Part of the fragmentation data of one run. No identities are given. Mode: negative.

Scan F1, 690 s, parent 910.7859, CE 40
| m/z | rel. int. |
|---|---|
| 217.7467 | 100 |
| 217.7739 | 98 |
| 300.9954 | 72 |
| 688.0720 | 32 |
| 332.7676 | 29 |
| 120.8798 | 28 |
| 374.2159 | 25 |
| 190.8997 | 24 |
| 182.1563 | 24 |

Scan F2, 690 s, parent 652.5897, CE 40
| m/z | rel. int. |
|---|---|
| 652.5888 | 100 |
| 300.9913 | 40 |
| 309.3212 | 30 |
| 238.9245 | 13 |
| 152.1747 | 13 |
| 151.1842 | 12 |

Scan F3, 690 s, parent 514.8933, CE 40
| m/z | rel. int. |
|---|---|
| 174.9554 | 100 |
| 146.9603 | 45 |
| 242.9435 | 45 |
| 310.9312 | 14 |
| 118.9653 | 4 |
| 174.9317 | 3 |
| 300.9879 | 2 |
| 378.9264 | 2 |

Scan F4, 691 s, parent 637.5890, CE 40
| m/z | rel. int. |
|---|---|
| 215.8831 | 100 |
| 300.9959 | 46 |
| 215.8568 | 43 |
| 224.9143 | 18 |
| 59.9552 | 14 |
| 55.9419 | 13 |

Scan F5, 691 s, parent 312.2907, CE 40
| m/z | rel. int. |
|---|---|
| 175.9588 | 100 |
| 312.2914 | 92 |
| 174.9554 | 79 |
| 146.9601 | 65 |
| 147.9637 | 34 |
| 300.9892 | 20 |
| 243.9474 | 13 |
| 118.9665 | 11 |
| 176.9612 | 6 |
| 182.9469 | 6 |
| 119.9690 | 4 |
| 264.2735 | 3 |

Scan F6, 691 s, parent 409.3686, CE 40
| m/z | rel. int. |
|---|---|
| 278.9140 | 100 |
| 409.3747 | 85 |
| 365.3433 | 60 |
| 148.9560 | 59 |
| 120.9607 | 37 |
| 363.3680 | 24 |
| 174.9568 | 22 |
| 250.9234 | 21 |
| 152.9966 | 19 |
| 158.9788 | 19 |
| 146.9604 | 18 |
| 130.9831 | 16 |
| 164.9274 | 16 |
| 301.0032 | 16 |
| 222.9273 | 12 |
| 294.8882 | 11 |
| 272.9608 | 11 |
| 369.2336 | 9 |

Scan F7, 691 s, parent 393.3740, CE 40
| m/z | rel. int. |
|---|---|
| 393.3746 | 100 |
| 301.0035 | 21 |
| 174.9572 | 11 |
| 324.9683 | 9 |
| 262.9395 | 8 |
| 145.9423 | 6 |
| 68.9388 | 5 |
| 373.0074 | 5 |

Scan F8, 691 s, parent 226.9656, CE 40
| m/z | rel. int. |
|---|---|
| 158.9777 | 100 |
| 130.9826 | 77 |
| 114.9876 | 16 |
| 102.9875 | 11 |
| 86.9926 | 8 |
| 70.9977 | 4 |
| 158.9566 | 3 |
| 163.0002 | 2 |

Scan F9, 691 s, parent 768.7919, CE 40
| m/z | rel. int. |
|---|---|
| 301.0120 | 100 |
| 710.9382 | 60 |
| 279.2339 | 52 |
| 300.9699 | 50 |
| 173.7995 | 31 |
| 205.9571 | 29 |

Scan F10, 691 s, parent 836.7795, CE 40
| m/z | rel. int. |
|---|---|
| 213.7264 | 100 |
| 301.0004 | 27 |
| 62.4438 | 11 |
| 213.7038 | 7 |
| 354.9751 | 6 |
| 83.5745 | 5 |

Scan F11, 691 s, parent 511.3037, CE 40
| m/z | rel. int. |
|---|---|
| 283.2646 | 100 |
| 511.3044 | 98 |
| 174.9553 | 63 |
| 306.9161 | 61 |
| 146.9602 | 42 |
| 214.1662 | 39 |
| 304.9144 | 28 |
| 214.1394 | 27 |
| 152.9948 | 26 |
| 300.9815 | 21 |
| 176.9620 | 20 |
| 78.9585 | 13 |
| 148.9665 | 7 |
| 130.0417 | 6 |
| 175.9588 | 6 |
| 286.1587 | 6 |
| 102.9558 | 5 |
| 306.9529 | 5 |

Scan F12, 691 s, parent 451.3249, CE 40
| m/z | rel. int. |
|---|---|
| 451.3253 | 100 |
| 178.9476 | 20 |
| 214.1327 | 17 |
| 174.9571 | 15 |
| 337.1892 | 11 |
| 304.9176 | 11 |
| 214.1714 | 11 |
| 323.1715 | 9 |
| 246.9397 | 8 |
| 146.9610 | 7 |
| 150.9534 | 6 |
| 300.9644 | 4 |
| 214.2106 | 4 |
| 256.9512 | 4 |
| 214.0926 | 4 |
| 391.0009 | 4 |
| 110.9751 | 3 |
| 119.1246 | 3 |

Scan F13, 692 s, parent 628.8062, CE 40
| m/z | rel. int. |
|---|---|
| 300.9969 | 100 |
| 413.8758 | 23 |
| 506.9759 | 20 |
| 187.0800 | 18 |

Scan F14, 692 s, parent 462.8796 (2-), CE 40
| m/z | rel. int. |
|---|---|
| 174.9552 | 100 |
| 300.9989 | 83 |
| 146.9619 | 44 |
| 242.9469 | 40 |
| 152.9965 | 28 |
| 711.0922 | 23 |
| 190.9292 | 21 |
| 710.9669 | 18 |
| 510.7388 | 16 |
| 346.7454 | 15 |
| 438.3124 | 14 |
| 247.8850 | 14 |
| 214.8673 | 13 |
| 146.9395 | 13 |
| 67.7720 | 12 |
| 69.8146 | 11 |

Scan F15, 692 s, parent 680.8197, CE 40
| m/z | rel. int. |
|---|---|
| 300.9988 | 100 |
| 226.8701 | 30 |
| 404.9054 | 26 |
| 133.9965 | 26 |

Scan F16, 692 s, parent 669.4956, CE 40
| m/z | rel. int. |
|---|---|
| 216.1576 | 100 |
| 301.0086 | 20 |
| 300.9754 | 20 |
| 366.7573 | 10 |
| 244.9309 | 9 |

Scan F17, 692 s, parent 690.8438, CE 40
| m/z | rel. int. |
|---|---|
| 300.9942 | 100 |
| 62.4902 | 43 |
| 174.9573 | 23 |
| 244.0162 | 17 |
| 113.6618 | 17 |
| 88.4034 | 15 |
| 70.6170 | 13 |
| 164.3855 | 13 |

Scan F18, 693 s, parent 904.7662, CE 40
| m/z | rel. int. |
|---|---|
| 301.0024 | 100 |
| 710.5134 | 19 |
| 300.9611 | 15 |
| 159.0516 | 13 |
| 80.0733 | 13 |
| 739.8632 | 12 |

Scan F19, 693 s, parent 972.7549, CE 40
| m/z | rel. int. |
|---|---|
| 300.9811 | 100 |
| 710.4257 | 22 |
| 130.9094 | 16 |
| 238.8181 | 15 |
| 87.0342 | 14 |

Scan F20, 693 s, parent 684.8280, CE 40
| m/z | rel. int. |
|---|---|
| 300.9950 | 100 |
| 494.7625 | 20 |
| 146.9607 | 18 |
| 65.0091 | 18 |
| 71.0647 | 17 |
| 259.9814 | 17 |
| 73.9080 | 16 |

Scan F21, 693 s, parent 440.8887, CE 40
| m/z | rel. int. |
|---|---|
| 174.9553 | 100 |
| 304.9141 | 94 |
| 146.9602 | 68 |
| 118.9653 | 7 |
| 215.7803 | 4 |
| 215.8069 | 2 |

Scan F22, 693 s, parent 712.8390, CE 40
| m/z | rel. int. |
|---|---|
| 300.9906 | 100 |
| 710.9235 | 20 |
| 666.6512 | 20 |
| 304.9173 | 20 |
| 174.9571 | 15 |
| 282.2555 | 13 |
| 146.9617 | 12 |
| 583.4496 | 10 |
| 214.8075 | 10 |

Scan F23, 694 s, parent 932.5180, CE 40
| m/z | rel. int. |
|---|---|
| 213.4019 | 100 |
| 301.0051 | 19 |
| 65.5641 | 5 |
| 146.9602 | 5 |
| 488.0121 | 5 |
| 135.6098 | 5 |

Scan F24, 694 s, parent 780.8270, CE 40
| m/z | rel. int. |
|---|---|
| 300.9915 | 100 |
| 421.3039 | 57 |
| 260.1254 | 54 |
| 255.2297 | 53 |
| 305.9387 | 49 |

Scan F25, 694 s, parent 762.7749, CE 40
| m/z | rel. int. |
|---|---|
| 300.9995 | 100 |
| 610.3716 | 25 |
| 603.7170 | 21 |
| 97.9736 | 21 |
| 75.0797 | 19 |
| 247.9463 | 18 |
| 69.0421 | 17 |

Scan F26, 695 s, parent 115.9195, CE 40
| m/z | rel. int. |
|---|---|
| 115.9196 | 100 |
| 99.9254 | 21 |
| 62.4290 | 14 |
| 69.7249 | 8 |
| 96.3183 | 8 |
| 91.1734 | 7 |
| 76.1193 | 6 |
| 60.6740 | 6 |
| 113.9842 | 6 |

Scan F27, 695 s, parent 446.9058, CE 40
| m/z | rel. int. |
|---|---|
| 174.9554 | 100 |
| 242.9435 | 46 |
| 146.9602 | 42 |
| 215.1803 | 8 |
| 310.9318 | 7 |
| 118.9651 | 4 |
| 174.9305 | 2 |

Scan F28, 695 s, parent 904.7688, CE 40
| m/z | rel. int. |
|---|---|
| 300.9825 | 100 |
| 709.7202 | 37 |
| 809.6864 | 15 |
| 632.5894 | 13 |
| 169.1399 | 13 |
| 163.1671 | 13 |

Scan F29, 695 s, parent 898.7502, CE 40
| m/z | rel. int. |
|---|---|
| 214.1167 | 100 |
| 214.0907 | 40 |
| 300.9847 | 34 |
| 682.5795 | 10 |
| 408.2490 | 9 |
| 828.8866 | 9 |
| 414.7946 | 9 |

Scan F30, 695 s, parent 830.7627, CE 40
| m/z | rel. int. |
|---|---|
| 300.9919 | 100 |
| 710.0313 | 31 |
| 69.0183 | 11 |
| 76.9601 | 11 |
| 80.8711 | 11 |

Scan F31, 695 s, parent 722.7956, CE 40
| m/z | rel. int. |
|---|---|
| 300.9790 | 100 |
| 710.0038 | 28 |
| 495.5002 | 18 |
| 507.6554 | 16 |
| 230.0568 | 16 |
| 205.0690 | 15 |
| 65.0829 | 13 |

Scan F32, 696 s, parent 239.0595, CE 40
| m/z | rel. int. |
|---|---|
| 223.0281 | 100 |
| 91.0209 | 8 |
| 74.9897 | 6 |
| 102.9555 | 5 |
| 149.0101 | 3 |
| 222.9928 | 3 |
| 239.0633 | 3 |

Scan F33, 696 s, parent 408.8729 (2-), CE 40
| m/z | rel. int. |
|---|---|
| 278.9147 | 100 |
| 148.9561 | 58 |
| 214.4991 | 32 |
| 250.9202 | 24 |
| 174.9554 | 23 |
| 120.9606 | 22 |
| 164.9285 | 12 |
| 222.9271 | 12 |
| 146.9617 | 11 |
| 214.4736 | 11 |
| 300.9787 | 8 |
| 294.8879 | 6 |
| 408.8712 | 6 |
| 301.0142 | 5 |
| 62.4222 | 4 |
| 62.4190 | 4 |
| 136.9325 | 4 |
| 283.5491 | 4 |

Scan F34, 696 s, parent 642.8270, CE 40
| m/z | rel. int. |
|---|---|
| 300.9980 | 100 |
| 174.9570 | 13 |
| 385.9463 | 13 |
| 56.0673 | 11 |
| 261.8614 | 11 |
| 91.0578 | 10 |
| 173.8447 | 10 |

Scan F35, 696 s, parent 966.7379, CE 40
| m/z | rel. int. |
|---|---|
| 300.9970 | 100 |
| 711.5880 | 33 |
| 634.6064 | 19 |
| 317.9973 | 18 |
| 133.8941 | 17 |
| 161.1099 | 16 |

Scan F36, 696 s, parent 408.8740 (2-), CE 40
| m/z | rel. int. |
|---|---|
| 278.9149 | 100 |
| 148.9561 | 59 |
| 250.9203 | 26 |
| 120.9609 | 21 |
| 174.9555 | 21 |
| 146.9603 | 16 |
| 222.9243 | 13 |
| 164.9283 | 10 |
| 300.9702 | 10 |
| 408.8755 | 9 |
| 301.0123 | 7 |
| 294.8896 | 5 |
| 62.4911 | 5 |
| 282.8876 | 5 |
| 254.8916 | 4 |
| 710.6444 | 4 |
| 158.9785 | 4 |
| 324.3018 | 3 |

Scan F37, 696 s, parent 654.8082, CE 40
| m/z | rel. int. |
|---|---|
| 301.0051 | 100 |
| 300.9624 | 36 |
| 304.9173 | 22 |
| 412.3420 | 20 |
| 268.7653 | 16 |
| 586.0817 | 16 |
| 209.0655 | 15 |
| 121.8760 | 15 |

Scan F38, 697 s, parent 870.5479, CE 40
| m/z | rel. int. |
|---|---|
| 301.0041 | 100 |
| 300.9623 | 34 |
| 112.9850 | 20 |
| 188.1082 | 16 |
| 86.9909 | 14 |
| 203.8502 | 13 |
| 87.9022 | 13 |

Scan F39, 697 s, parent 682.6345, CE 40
| m/z | rel. int. |
|---|---|
| 682.6368 | 100 |
| 300.9755 | 65 |
| 337.3465 | 25 |
| 301.0176 | 24 |
| 232.1506 | 13 |

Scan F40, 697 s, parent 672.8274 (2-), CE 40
| m/z | rel. int. |
|---|---|
| 255.2327 | 100 |
| 300.9937 | 99 |
| 221.6580 | 86 |
| 221.6370 | 73 |
| 152.9946 | 70 |
| 174.9552 | 65 |
| 272.2613 | 52 |
| 317.5075 | 49 |
| 1024.4203 | 47 |
| 328.2190 | 44 |
| 900.6064 | 43 |
| 237.6225 | 43 |
| 93.6635 | 43 |
| 930.3768 | 42 |
| 102.9969 | 42 |
| 121.4080 | 40 |
| 102.5386 | 39 |
| 711.0170 | 39 |

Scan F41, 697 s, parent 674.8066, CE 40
| m/z | rel. int. |
|---|---|
| 300.9874 | 100 |
| 107.8924 | 21 |
| 382.9108 | 20 |
| 129.8954 | 20 |
| 348.3672 | 18 |
| 56.0345 | 15 |

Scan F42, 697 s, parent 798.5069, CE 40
| m/z | rel. int. |
|---|---|
| 300.9773 | 100 |
| 59.0130 | 85 |
| 301.0375 | 58 |
| 159.1004 | 55 |
| 567.6143 | 54 |
| 118.9659 | 51 |
| 710.5861 | 51 |
| 308.9930 | 48 |
| 250.9559 | 47 |
| 472.5377 | 46 |
| 236.1548 | 42 |

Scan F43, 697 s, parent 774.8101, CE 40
| m/z | rel. int. |
|---|---|
| 301.0119 | 100 |
| 300.9687 | 72 |
| 710.4481 | 40 |
| 174.9579 | 37 |
| 247.8226 | 26 |
| 710.5696 | 25 |
| 608.4271 | 25 |
| 502.8746 | 23 |
| 308.0349 | 22 |
| 273.2228 | 22 |
| 320.1573 | 22 |
| 241.0049 | 21 |
| 484.9804 | 21 |
| 85.0367 | 19 |

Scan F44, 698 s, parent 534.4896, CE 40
| m/z | rel. int. |
|---|---|
| 534.4895 | 100 |
| 300.9897 | 17 |
| 225.2224 | 15 |
| 280.2646 | 7 |
| 312.2923 | 5 |
| 174.9556 | 3 |
| 253.2170 | 3 |
| 237.2239 | 2 |
| 86.0598 | 2 |
| 146.9610 | 2 |
| 137.9910 | 2 |
| 465.0592 | 2 |
| 178.7838 | 2 |

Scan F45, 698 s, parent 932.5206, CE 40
| m/z | rel. int. |
|---|---|
| 301.0020 | 100 |
| 710.1639 | 34 |
| 206.1902 | 17 |
| 291.2344 | 14 |

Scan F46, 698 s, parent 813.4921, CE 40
| m/z | rel. int. |
|---|---|
| 213.9359 | 100 |
| 300.9845 | 28 |
| 62.4356 | 10 |
| 58.4112 | 8 |
| 534.5750 | 7 |
| 176.3596 | 6 |
| 115.3541 | 6 |
| 109.8284 | 6 |
| 78.4815 | 6 |
| 108.5097 | 5 |
| 65.5083 | 5 |
| 92.4431 | 5 |

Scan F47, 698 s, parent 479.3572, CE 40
| m/z | rel. int. |
|---|---|
| 479.3642 | 100 |
| 213.9351 | 26 |
| 213.8959 | 14 |
| 253.2565 | 9 |
| 301.0000 | 9 |
| 337.1888 | 8 |
| 410.8777 | 7 |
| 351.2061 | 7 |
| 213.9725 | 6 |
| 432.8994 | 5 |
| 241.2202 | 5 |
| 233.8437 | 4 |
| 121.0621 | 4 |
| 253.3107 | 4 |
| 211.9315 | 4 |

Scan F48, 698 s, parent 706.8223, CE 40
| m/z | rel. int. |
|---|---|
| 174.9569 | 100 |
| 300.9913 | 97 |
| 434.8777 | 87 |
| 220.8702 | 85 |
| 304.9196 | 71 |
| 220.8465 | 65 |
| 146.9613 | 51 |
| 364.3350 | 32 |
| 58.9366 | 31 |
| 552.5488 | 27 |
| 56.0043 | 22 |

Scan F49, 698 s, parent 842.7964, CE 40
| m/z | rel. int. |
|---|---|
| 215.8925 | 100 |
| 301.0026 | 28 |
| 183.1855 | 11 |
| 732.0428 | 11 |
| 78.1013 | 10 |
| 568.4316 | 9 |
| 300.1505 | 9 |
| 295.2895 | 9 |

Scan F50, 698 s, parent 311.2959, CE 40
| m/z | rel. int. |
|---|---|
| 174.9553 | 100 |
| 146.9602 | 51 |
| 118.9651 | 9 |
| 242.9433 | 8 |
| 311.2950 | 4 |
| 160.9757 | 2 |

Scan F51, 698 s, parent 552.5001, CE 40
| m/z | rel. int. |
|---|---|
| 552.4998 | 100 |
| 300.9918 | 17 |
| 225.2218 | 12 |
| 174.9573 | 4 |
| 253.2202 | 4 |
| 271.2310 | 3 |
| 237.2243 | 3 |
| 76.8935 | 2 |
| 468.0587 | 2 |
| 122.0729 | 2 |
| 525.2933 | 2 |
| 59.9401 | 2 |

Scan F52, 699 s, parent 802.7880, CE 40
| m/z | rel. int. |
|---|---|
| 279.2332 | 100 |
| 255.2331 | 44 |
| 300.9915 | 36 |
| 742.5540 | 18 |
| 78.9586 | 15 |
| 710.4443 | 9 |
| 710.5634 | 6 |
| 632.6638 | 4 |
| 674.3656 | 4 |
| 168.0435 | 4 |
| 203.9693 | 4 |
| 157.0189 | 4 |

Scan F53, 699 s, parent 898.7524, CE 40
| m/z | rel. int. |
|---|---|
| 300.9818 | 100 |
| 710.8633 | 30 |
| 619.9835 | 21 |
| 495.5307 | 19 |

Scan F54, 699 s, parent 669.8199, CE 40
| m/z | rel. int. |
|---|---|
| 72.0167 | 100 |
| 75.9903 | 98 |
| 232.9029 | 94 |
| 82.0074 | 89 |

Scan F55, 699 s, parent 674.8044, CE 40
| m/z | rel. int. |
|---|---|
| 300.9983 | 100 |
| 148.9574 | 16 |
| 404.2500 | 15 |
| 349.0583 | 14 |

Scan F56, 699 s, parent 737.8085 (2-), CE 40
| m/z | rel. int. |
|---|---|
| 279.2328 | 100 |
| 300.9873 | 72 |
| 277.2161 | 27 |
| 280.2360 | 24 |
| 152.9941 | 21 |
| 709.8932 | 19 |
| 278.2196 | 16 |
| 155.9959 | 14 |
| 844.3171 | 13 |
| 504.0306 | 13 |
| 180.5672 | 13 |
| 301.1111 | 12 |
| 411.9076 | 12 |
| 171.6334 | 11 |
| 155.5521 | 11 |

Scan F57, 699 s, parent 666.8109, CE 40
| m/z | rel. int. |
|---|---|
| 218.0983 | 100 |
| 267.2363 | 48 |
| 410.4053 | 38 |
| 300.9783 | 28 |
| 323.3327 | 22 |
| 415.7784 | 17 |
| 449.7834 | 17 |
| 398.1956 | 17 |
| 371.3292 | 17 |
| 422.4088 | 17 |
| 589.6898 | 16 |
| 389.4715 | 15 |

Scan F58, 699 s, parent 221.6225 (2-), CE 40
| m/z | rel. int. |
|---|---|
| 300.9832 | 100 |
| 154.9913 | 55 |
| 62.5576 | 20 |
| 192.9912 | 20 |
| 62.5542 | 19 |
| 103.9196 | 16 |
| 353.5979 | 13 |
| 180.9924 | 13 |
| 106.0865 | 12 |
| 200.9991 | 12 |
| 122.1810 | 11 |
| 52.2759 | 11 |
| 241.1495 | 11 |
| 67.5472 | 10 |
| 396.1246 | 10 |
| 119.7006 | 10 |

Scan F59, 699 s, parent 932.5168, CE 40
| m/z | rel. int. |
|---|---|
| 300.9870 | 100 |
| 174.9568 | 28 |
| 301.0463 | 24 |
| 73.0509 | 23 |
| 300.9244 | 20 |
| 710.2662 | 19 |
| 301.1967 | 18 |
| 442.7214 | 18 |

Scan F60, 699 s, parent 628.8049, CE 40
| m/z | rel. int. |
|---|---|
| 213.9620 | 100 |
| 300.9880 | 37 |
| 213.9361 | 30 |
| 310.2197 | 10 |
| 474.4150 | 10 |
| 217.9897 | 8 |
| 53.0278 | 8 |

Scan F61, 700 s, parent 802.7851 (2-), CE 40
| m/z | rel. int. |
|---|---|
| 742.5400 | 100 |
| 279.2329 | 93 |
| 255.2328 | 37 |
| 301.0031 | 4 |
| 168.0418 | 3 |
| 224.0684 | 2 |

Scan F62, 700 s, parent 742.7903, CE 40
| m/z | rel. int. |
|---|---|
| 279.2326 | 100 |
| 255.2326 | 42 |
| 78.9578 | 10 |
| 59.0131 | 6 |
| 480.3166 | 5 |
| 168.0434 | 4 |
| 279.2010 | 3 |
| 301.0164 | 3 |
| 300.9506 | 3 |
| 281.2518 | 2 |
| 71.0133 | 2 |
| 89.0236 | 2 |
| 119.0347 | 2 |

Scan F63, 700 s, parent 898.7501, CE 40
| m/z | rel. int. |
|---|---|
| 301.0101 | 100 |
| 300.9686 | 80 |
| 526.2518 | 38 |
| 88.9859 | 36 |
| 660.1869 | 36 |
| 376.9848 | 32 |

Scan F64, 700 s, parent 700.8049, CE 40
| m/z | rel. int. |
|---|---|
| 174.9554 | 100 |
| 304.9138 | 58 |
| 146.9604 | 53 |
| 434.8796 | 29 |
| 564.8399 | 26 |
| 219.9902 | 23 |
| 220.0154 | 13 |
| 529.4335 | 8 |
| 666.1302 | 8 |
| 477.3076 | 8 |
| 326.8373 | 8 |
| 300.9784 | 8 |
| 360.0630 | 7 |

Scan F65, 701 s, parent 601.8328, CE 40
| m/z | rel. int. |
|---|---|
| 300.9936 | 100 |
| 300.9412 | 55 |
| 582.1522 | 36 |
| 309.9852 | 35 |
| 364.1021 | 34 |
| 210.1966 | 33 |
| 75.8966 | 31 |

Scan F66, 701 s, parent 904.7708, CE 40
| m/z | rel. int. |
|---|---|
| 300.9749 | 100 |
| 301.0174 | 31 |
| 709.7440 | 25 |
| 398.8571 | 21 |
| 97.1199 | 19 |

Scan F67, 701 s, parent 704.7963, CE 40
| m/z | rel. int. |
|---|---|
| 300.9758 | 100 |
| 62.5133 | 43 |
| 472.9990 | 20 |
| 583.0175 | 19 |
| 60.6914 | 18 |
| 109.7798 | 17 |
| 81.7728 | 17 |

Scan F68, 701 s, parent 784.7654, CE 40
| m/z | rel. int. |
|---|---|
| 300.9944 | 100 |
| 710.2600 | 19 |
| 307.8521 | 16 |
| 79.0506 | 13 |

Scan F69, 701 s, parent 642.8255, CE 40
| m/z | rel. int. |
|---|---|
| 300.9868 | 100 |
| 174.9562 | 23 |
| 624.7878 | 17 |
| 190.9768 | 16 |
| 126.0702 | 16 |
| 269.2717 | 15 |
| 112.1049 | 14 |

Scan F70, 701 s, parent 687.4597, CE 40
| m/z | rel. int. |
|---|---|
| 300.9758 | 100 |
| 78.9587 | 91 |
| 152.9963 | 76 |
| 687.4661 | 67 |
| 255.2363 | 66 |
| 301.0387 | 34 |
| 614.7654 | 33 |
| 432.1309 | 30 |

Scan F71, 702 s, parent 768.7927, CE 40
| m/z | rel. int. |
|---|---|
| 300.9979 | 100 |
| 174.9572 | 52 |
| 281.2527 | 46 |
| 279.2365 | 46 |
| 146.9610 | 25 |
| 304.9181 | 24 |
| 709.5863 | 19 |
| 564.8356 | 15 |
| 569.8518 | 14 |
| 250.2472 | 12 |
| 721.5378 | 12 |
| 87.9458 | 12 |
| 203.9254 | 11 |
| 353.0998 | 11 |

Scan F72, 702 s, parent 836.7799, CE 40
| m/z | rel. int. |
|---|---|
| 217.9276 | 100 |
| 217.9008 | 60 |
| 300.9759 | 46 |
| 240.7636 | 24 |
| 148.9628 | 21 |

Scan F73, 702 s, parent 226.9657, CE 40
| m/z | rel. int. |
|---|---|
| 158.9777 | 100 |
| 130.9826 | 83 |
| 114.9876 | 19 |
| 102.9876 | 12 |
| 86.9925 | 10 |
| 110.9754 | 6 |
| 162.9993 | 5 |
| 178.9939 | 4 |
| 206.9891 | 4 |
| 142.9931 | 4 |
| 70.9983 | 4 |
| 181.0729 | 3 |
| 187.0016 | 3 |
| 207.0084 | 3 |
| 92.9952 | 2 |

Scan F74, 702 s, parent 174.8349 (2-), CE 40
| m/z | rel. int. |
|---|---|
| 146.9602 | 100 |
| 118.9651 | 21 |
| 160.9759 | 3 |

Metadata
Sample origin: Triticum aestivum
Mass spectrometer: Thermo Q Exactive HF-X Orbitrap
Study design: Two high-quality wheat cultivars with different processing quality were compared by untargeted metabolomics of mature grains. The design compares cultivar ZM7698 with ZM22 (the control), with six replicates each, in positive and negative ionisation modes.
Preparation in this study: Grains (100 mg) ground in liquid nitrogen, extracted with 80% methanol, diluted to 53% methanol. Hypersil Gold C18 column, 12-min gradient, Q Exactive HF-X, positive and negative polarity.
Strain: Zhengmai 7698
Method: negative polarity, C18
Material: grain
Extract: 80% methanol
Project: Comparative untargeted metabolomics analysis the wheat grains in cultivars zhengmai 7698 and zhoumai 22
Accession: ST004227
